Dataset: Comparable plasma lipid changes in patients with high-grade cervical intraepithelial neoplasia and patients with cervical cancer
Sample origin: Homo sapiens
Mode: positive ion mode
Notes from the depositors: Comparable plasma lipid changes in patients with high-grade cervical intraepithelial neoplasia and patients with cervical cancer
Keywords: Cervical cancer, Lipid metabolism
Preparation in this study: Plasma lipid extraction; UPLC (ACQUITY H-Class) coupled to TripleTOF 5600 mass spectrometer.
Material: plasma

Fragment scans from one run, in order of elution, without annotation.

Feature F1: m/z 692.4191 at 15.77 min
strong (>30%): 692.4237 369.3502 692.4088 369.3393 414.2662 301.1356 414.2518
medium (5-30%): 413.2632

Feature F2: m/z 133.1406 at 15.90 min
strong (>30%): 133.1400
medium (5-30%): 87.1004 87.1031 86.1012 87.1057 88.0232
weak (<5%): 69.0533 72.0832 86.1077 87.0938 87.1176 91.0863

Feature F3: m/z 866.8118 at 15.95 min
strong (>30%): 866.8101 866.8018 866.8268 866.8185 866.7810 866.7935
medium (5-30%): 866.8351 866.8434 866.8517 866.6437 866.5897 866.6022 866.6188 866.7602

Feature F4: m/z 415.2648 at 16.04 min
strong (>30%): 415.2672
weak (<5%): 57.0717

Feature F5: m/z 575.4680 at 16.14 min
strong (>30%): 575.4695 575.4594 575.4763
medium (5-30%): 59.0591

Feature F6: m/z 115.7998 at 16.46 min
strong (>30%): 74.0993
medium (5-30%): 72.0821

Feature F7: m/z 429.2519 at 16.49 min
strong (>30%): 429.2541 429.2483 59.0632
medium (5-30%): 88.1106 59.0588 59.0675

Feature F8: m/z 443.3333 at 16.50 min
strong (>30%): 443.3308 443.3398
medium (5-30%): 59.0642 59.0599 383.1888 383.2607 385.1661

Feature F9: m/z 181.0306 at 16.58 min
strong (>30%): 181.0280 181.0337 139.9953 122.9783 139.9920 163.9975
medium (5-30%): 122.9689 163.9667

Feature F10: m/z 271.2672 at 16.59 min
strong (>30%): 271.2670 271.2624 271.2577
medium (5-30%): 271.2507 271.0065 271.1135 271.1437 271.1577 271.1693 271.2065 270.9879 271.0646 271.1344 271.2252

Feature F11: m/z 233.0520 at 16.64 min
strong (>30%): 173.0330 173.0274
medium (5-30%): 173.0404 175.0012 114.9790 132.0029 156.0036 173.9859

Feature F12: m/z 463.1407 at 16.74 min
strong (>30%): 446.1263 463.1407 446.1144 446.1203 446.1084 463.1346 430.0836

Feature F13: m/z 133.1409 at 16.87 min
strong (>30%): 133.1417
medium (5-30%): 87.1030 87.0977 87.1003 86.0945 87.0937 88.0205
weak (<5%): 58.0673 87.1122 120.8393

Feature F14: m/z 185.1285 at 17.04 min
strong (>30%): 84.0822 167.9669 124.9537 126.0902 143.9628 166.9704 167.9779

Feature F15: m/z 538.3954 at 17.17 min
strong (>30%): 538.3938 538.4003
medium (5-30%): 283.0532 505.1084 521.1360 281.0576 480.2473 494.2754

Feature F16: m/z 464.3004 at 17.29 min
strong (>30%): 447.1178 464.2970 447.1298 447.1058 429.0822 431.0864

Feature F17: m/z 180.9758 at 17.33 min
strong (>30%): 140.0003 180.9747 139.9936 140.0036 163.9937 122.9704 120.9700 139.9668 163.9684

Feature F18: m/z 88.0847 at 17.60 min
strong (>30%): 88.1133 88.1120 88.1147 88.1107
medium (5-30%): 88.1160

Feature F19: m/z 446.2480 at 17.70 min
strong (>30%): 446.2459 59.0621
medium (5-30%): 430.1014 405.2311 430.0926 175.9596 225.9379 226.1779 263.0025 264.2643 279.0905 280.1016 301.1351

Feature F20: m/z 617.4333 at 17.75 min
strong (>30%): 617.4545 617.4440 617.4299 617.4615 617.4685 617.4791
medium (5-30%): 617.2614 617.3140 617.3702 617.4158 617.5001 617.2298 617.5177 617.5422

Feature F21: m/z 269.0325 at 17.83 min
strong (>30%): 186.9937 104.9945 269.0351
medium (5-30%): 104.9858 187.0285 251.9662 210.9998

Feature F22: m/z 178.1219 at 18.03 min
strong (>30%): 178.1213 178.1251
medium (5-30%): 119.0504
weak (<5%): 91.0579 91.0511 58.0694 88.0204

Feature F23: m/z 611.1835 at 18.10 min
strong (>30%): 611.1777 611.1881
medium (5-30%): 355.0633
weak (<5%): 219.2012 281.0597 282.0483 356.0623 372.0940 380.8664 425.8594 444.8582 484.8773 484.9302 486.8705

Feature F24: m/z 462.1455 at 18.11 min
strong (>30%): 462.1438 445.1151 445.1241 445.1301
medium (5-30%): 341.0127 429.0820 445.1003 429.0908 445.0883

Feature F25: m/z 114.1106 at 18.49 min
strong (>30%): 69.0687 79.0593 58.0665 68.0603 70.0692 72.0487 72.0810 84.0813 86.0267 93.8774 96.0777

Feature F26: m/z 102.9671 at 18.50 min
strong (>30%): 61.0483 60.0468 61.0527 61.0936 60.0807 60.0873

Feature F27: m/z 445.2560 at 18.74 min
strong (>30%): 445.2554 59.0633 341.0023 429.0850

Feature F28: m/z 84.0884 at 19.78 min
strong (>30%): 84.0813 84.0852
medium (5-30%): 84.0891
weak (<5%): 84.0450
